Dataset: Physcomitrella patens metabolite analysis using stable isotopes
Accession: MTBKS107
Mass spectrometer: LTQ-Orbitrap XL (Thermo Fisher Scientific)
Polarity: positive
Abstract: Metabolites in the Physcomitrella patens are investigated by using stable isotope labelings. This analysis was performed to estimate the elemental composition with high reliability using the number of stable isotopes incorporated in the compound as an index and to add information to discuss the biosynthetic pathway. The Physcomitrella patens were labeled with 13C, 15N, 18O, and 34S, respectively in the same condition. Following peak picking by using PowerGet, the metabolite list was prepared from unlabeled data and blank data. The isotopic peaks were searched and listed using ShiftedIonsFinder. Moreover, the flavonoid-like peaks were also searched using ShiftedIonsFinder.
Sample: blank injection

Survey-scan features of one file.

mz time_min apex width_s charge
186.953 2.79 4.6e3 94 -
577.976 2.79 4.4e3 33 -
200.978 2.79 4.3e3 28 -
232.170 2.79 4.3e3 27 -
194.139 2.79 3.7e3 125 -
428.236 2.79 3.5e3 52 -
325.220 2.83 6.9e3 260 -
222.037 2.83 5.2e3 289 -
208.980 2.83 5.1e3 372 -
158.959 2.83 4.3e3 43 -
158.006 2.83 4.2e3 44 -
578.049 2.83 4.1e3 15 -
262.178 2.83 3.7e3 73 -
288.217 2.83 3.6e3 83 -
277.965 2.83 3.5e3 69 -
310.223 2.83 3.4e3 17 -
480.254 2.87 5.1e3 289 -
748.402 2.91 1.5e4 242 -
198.149 2.91 6.0e3 89 -
280.936 2.91 5.7e3 354 -
509.270 2.91 4.0e3 96 -
188.615 2.91 3.6e3 140 -
901.294 2.91 3.4e3 20 -
288.181 2.95 4.0e3 111 -
578.032 2.99 3.7e3 27 -
533.299 2.99 3.3e3 35 -
310.053 3.03 3.8e3 137 -
232.975 3.08 7.0e3 94 -
200.979 3.08 3.9e3 61 -
776.426 3.12 8.2e3 185 -
143.143 3.12 3.2e3 10 -
195.091 3.16 9.5e3 91 -
195.085 3.16 8.0e3 23 -
577.133 3.20 8.0e3 187 -
195.083 3.20 6.6e3 73 -
615.327 3.20 4.8e3 257 -
209.194 3.25 4.4e3 229 -
205.026 3.25 3.8e3 65 -
234.947 3.29 1.0e4 129 -
194.042 3.29 9.8e3 262 -
